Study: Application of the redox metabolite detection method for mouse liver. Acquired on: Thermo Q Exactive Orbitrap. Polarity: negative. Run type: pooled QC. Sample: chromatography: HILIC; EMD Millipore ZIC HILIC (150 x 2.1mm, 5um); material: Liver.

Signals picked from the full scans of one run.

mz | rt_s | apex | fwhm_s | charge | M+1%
294.994 | 583 | 3.6e4 | 13 | - | -
213.143 | 583 | 2.9e4 | 9 | - | -
561.085 | 583 | 2.8e4 | 8 | - | -
141.056 | 583 | 2.7e4 | 6 | - | -
123.056 | 583 | 2.7e4 | 15 | - | -
659.014 | 583 | 2.7e4 | 6 | - | -
247.094 | 584 | 1.1e5 | 12 | - | -
547.019 | 584 | 5.7e4 | 13 | 1 | 32
628.072 | 584 | 2.7e4 | 12 | - | -
218.067 | 585 | 1.2e5 | 13 | - | -
835.138 | 585 | 7.1e4 | 12 | 1 | 37
153.990 | 585 | 5.6e4 | 7 | - | -
503.093 | 585 | 5.0e4 | 5 | - | -
220.065 | 585 | 5.0e4 | 5 | - | -
858.127 | 585 | 3.7e4 | 9 | - | -
153.092 | 585 | 3.0e4 | 24 | - | -
580.048 | 586 | 5.6e4 | 12 | - | -
154.995 | 586 | 5.3e4 | 10 | - | -
171.066 | 586 | 4.9e4 | 36 | - | -
114.056 | 586 | 3.3e4 | 41 | - | -
269.212 | 586 | 2.7e4 | 18 | - | -
541.005 | 587 | 3.3e4 | 13 | - | -
340.042 | 587 | 2.6e4 | 7 | - | -
251.024 | 588 | 3.4e5 | 13 | - | -
708.107 | 588 | 5.2e4 | 9 | - | -
527.032 | 588 | 5.0e4 | 9 | - | -
392.528 | 588 | 4.1e4 | 6 | - | -
390.081 | 588 | 3.8e4 | 10 | - | -
294.180 | 588 | 3.2e4 | 6 | - | -
223.134 | 588 | 2.7e4 | 5 | - | -
116.035 | 588 | 2.5e4 | 9 | - | -
382.544 | 589 | 9.4e4 | 12 | - | -
498.043 | 589 | 7.4e4 | 12 | - | -
686.125 | 589 | 2.1e5 | 11 | 1 | 38
175.019 | 589 | 1.6e5 | 10 | - | -
197.057 | 589 | 1.5e5 | 13 | - | -
156.030 | 589 | 1.4e5 | 13 | - | -
570.999 | 589 | 1.4e5 | 4 | - | -
224.023 | 589 | 1.4e5 | 13 | - | -
123.999 | 589 | 1.4e5 | 20 | - | -
963.092 | 589 | 1.2e5 | 16 | 1 | 34
154.996 | 589 | 1.1e5 | 9 | - | -
435.545 | 589 | 1.0e5 | 7 | 2 | 35
226.083 | 589 | 1.0e5 | 13 | - | -
122.985 | 589 | 1.0e5 | 13 | - | -
260.071 | 589 | 9.6e4 | 10 | - | -
205.528 | 589 | 9.4e4 | 18 | - | -
286.050 | 589 | 9.0e4 | 13 | - | -
364.991 | 589 | 8.3e4 | 3 | - | -
359.043 | 589 | 7.7e4 | 3 | - | -
105.997 | 589 | 7.6e4 | 9 | - | -
412.065 | 589 | 7.4e4 | 13 | - | -
459.065 | 589 | 7.0e4 | 8 | - | -
200.174 | 589 | 7.0e4 | 117 | - | -
286.060 | 589 | 6.5e4 | 4 | - | -
260.992 | 589 | 6.3e4 | 4 | - | -
320.692 | 589 | 5.7e4 | 13 | 3 | 46
386.063 | 589 | 5.7e4 | 7 | - | -
179.046 | 589 | 5.0e4 | 16 | - | -
154.947 | 589 | 4.8e4 | 33 | - | -
276.987 | 589 | 3.9e4 | 4 | - | -
112.040 | 589 | 3.9e4 | 124 | - | -
185.118 | 589 | 3.8e4 | 24 | - | -
197.996 | 589 | 3.6e4 | 6 | - | -
166.041 | 589 | 3.2e4 | 12 | - | -
117.056 | 589 | 3.1e4 | 13 | - | -
125.766 | 589 | 3.0e4 | 10 | - | -
234.158 | 589 | 2.6e4 | 30 | - | -
257.981 | 590 | 2.1e5 | 4 | - | -
426.937 | 590 | 9.9e4 | 4 | - | -
259.984 | 590 | 4.8e4 | 4 | - | -
379.069 | 590 | 2.8e4 | 4 | - | -
160.062 | 591 | 1.5e5 | 16 | - | -
152.012 | 591 | 7.3e4 | 13 | - | -
137.041 | 591 | 6.2e4 | 16 | - | -
459.045 | 591 | 5.4e4 | 5 | - | -
108.004 | 591 | 5.3e4 | 22 | - | -
200.986 | 591 | 4.9e4 | 10 | - | -
397.130 | 591 | 4.5e4 | 10 | - | -
492.028 | 591 | 4.4e4 | 9 | - | -
252.022 | 591 | 4.2e4 | 6 | - | -
402.056 | 591 | 4.1e4 | 10 | - | -
153.067 | 591 | 3.9e4 | 10 | - | -
194.082 | 591 | 3.7e4 | 13 | - | -
214.083 | 591 | 3.5e4 | 12 | - | -
86.025 | 591 | 3.4e4 | 12 | - | -
137.024 | 591 | 3.1e4 | 9 | - | -
226.049 | 591 | 3.0e4 | 9 | - | -
199.098 | 591 | 2.9e4 | 12 | - | -
468.033 | 591 | 2.8e4 | 15 | - | -
525.067 | 591 | 2.8e4 | 9 | - | -
326.026 | 591 | 2.7e4 | 12 | - | -
170.998 | 592 | 1.8e5 | 9 | - | -
320.357 | 592 | 1.4e5 | 10 | - | -
278.529 | 592 | 1.3e5 | 12 | 2 | 21
251.526 | 592 | 7.7e4 | 13 | - | -
390.548 | 592 | 5.4e4 | 13 | 2 | 59
507.058 | 592 | 5.2e4 | 9 | - | -
169.062 | 592 | 4.8e4 | 15 | - | -
160.007 | 592 | 4.7e4 | 10 | - | -
248.518 | 592 | 4.4e4 | 9 | - | -
145.123 | 592 | 3.8e4 | 19 | - | -
95.962 | 592 | 3.5e4 | 13 | - | -
683.059 | 592 | 3.4e4 | 12 | - | -
270.073 | 592 | 3.1e4 | 10 | - | -
93.019 | 592 | 3.0e4 | 9 | - | -
447.037 | 593 | 7.4e4 | 13 | - | -
354.073 | 594 | 2.2e5 | 9 | 1 | 9
248.984 | 594 | 1.8e5 | 14 | - | -
697.055 | 594 | 1.3e5 | 12 | 1 | 22
212.963 | 594 | 9.9e4 | 16 | - | -
174.089 | 594 | 8.4e4 | 16 | - | -
203.050 | 594 | 6.4e4 | 15 | - | -
146.025 | 594 | 4.9e4 | 39 | - | -
326.962 | 594 | 4.3e4 | 7 | - | -
869.069 | 594 | 4.0e4 | 9 | - | -
513.123 | 594 | 3.4e4 | 15 | - | -
142.051 | 594 | 3.2e4 | 18 | - | -
518.070 | 594 | 2.7e4 | 4 | - | -
365.002 | 595 | 3.3e5 | 11 | 1 | 8
300.049 | 595 | 2.3e5 | 16 | 1 | 11
402.987 | 595 | 2.1e5 | 11 | - | -
87.045 | 595 | 1.4e5 | 125 | - | -
304.115 | 595 | 1.2e5 | 14 | - | -
131.083 | 595 | 9.0e4 | 16 | - | -
351.006 | 595 | 7.3e4 | 8 | - | -
526.086 | 595 | 6.7e4 | 10 | - | -
229.029 | 595 | 5.4e4 | 10 | - | -
224.083 | 595 | 4.7e4 | 7 | - | -
733.077 | 595 | 4.6e4 | 10 | - | -
272.955 | 595 | 4.3e4 | 11 | - | -
153.092 | 595 | 3.8e4 | 18 | - | -
367.065 | 595 | 3.7e4 | 12 | - | -
448.030 | 595 | 3.7e4 | 10 | - | -
150.002 | 595 | 3.7e4 | 6 | - | -
548.068 | 595 | 3.5e4 | 8 | - | -
317.028 | 595 | 3.4e4 | 9 | - | -
107.050 | 595 | 3.0e4 | 62 | - | -
380.967 | 595 | 2.9e4 | 12 | - | -
483.182 | 595 | 2.8e4 | 6 | - | -
190.036 | 595 | 2.6e4 | 21 | - | -
384.977 | 596 | 5.4e4 | 13 | - | -
250.973 | 596 | 2.9e4 | 5 | - | -
226.964 | 597 | 9.7e4 | 14 | - | -
366.966 | 597 | 8.7e4 | 10 | - | -
515.034 | 597 | 8.3e4 | 6 | - | -
472.063 | 597 | 5.6e4 | 10 | - | -
210.986 | 597 | 4.9e4 | 11 | - | -
216.135 | 597 | 4.8e4 | 16 | - | -
698.103 | 597 | 3.8e4 | 6 | - | -
376.055 | 597 | 3.6e4 | 10 | - | -
96.009 | 597 | 2.8e4 | 42 | - | -
151.994 | 597 | 2.7e4 | 6 | - | -
321.025 | 597 | 2.7e4 | 7 | - | -
618.050 | 597 | 2.6e4 | 10 | - | -
538.979 | 598 | 3.0e4 | 7 | - | -
134.047 | 598 | 3.5e5 | 27 | - | -
306.985 | 598 | 3.1e5 | 4 | 1 | 13
537.016 | 598 | 1.7e5 | 8 | - | -
211.001 | 598 | 1.5e5 | 18 | - | -
371.020 | 598 | 1.1e5 | 12 | 1 | 18
375.038 | 598 | 1.1e5 | 4 | - | -
331.126 | 598 | 6.9e4 | 7 | - | -
152.996 | 598 | 6.3e4 | 13 | - | -
259.985 | 598 | 5.4e4 | 5 | - | -
393.049 | 598 | 5.3e4 | 7 | - | -
274.980 | 598 | 4.1e4 | 13 | - | -
423.009 | 598 | 4.0e4 | 13 | - | -
595.022 | 598 | 3.8e4 | 7 | - | -
374.042 | 598 | 3.4e4 | 5 | - | -
294.179 | 598 | 3.1e4 | 6 | - | -
239.140 | 598 | 3.1e4 | 3 | - | -
448.996 | 598 | 2.7e4 | 13 | - | -
347.060 | 599 | 6.6e4 | 15 | - | -
245.971 | 600 | 1.3e5 | 16 | - | -
598.037 | 600 | 1.0e5 | 9 | 1 | 23
170.996 | 600 | 8.1e4 | 13 | - | -
273.038 | 600 | 6.4e4 | 16 | - | -
389.030 | 600 | 4.3e4 | 11 | - | -
447.991 | 600 | 4.3e4 | 8 | - | -
370.023 | 600 | 3.7e4 | 10 | - | -
113.061 | 600 | 3.1e4 | 10 | - | -
241.145 | 600 | 3.1e4 | 16 | - | -
154.062 | 600 | 2.5e4 | 7 | - | -
466.003 | 601 | 8.5e4 | 13 | 1 | 36
407.028 | 601 | 5.5e4 | 17 | - | -
620.021 | 601 | 5.3e4 | 10 | - | -
386.983 | 601 | 5.0e4 | 12 | - | -
425.039 | 601 | 3.9e4 | 18 | - | -
558.999 | 601 | 3.3e4 | 10 | - | -
341.026 | 601 | 3.1e4 | 7 | - | -
408.047 | 602 | 1.7e5 | 16 | - | -
290.968 | 602 | 9.6e4 | 13 | - | -
410.047 | 602 | 9.3e4 | 16 | - | -
421.039 | 602 | 8.2e4 | 12 | - | -
553.048 | 602 | 7.0e4 | 7 | - | -
404.991 | 602 | 4.9e4 | 12 | - | -
103.040 | 602 | 4.8e4 | 87 | - | -
689.042 | 602 | 4.1e4 | 7 | - | -
385.016 | 602 | 4.1e4 | 14 | - | -
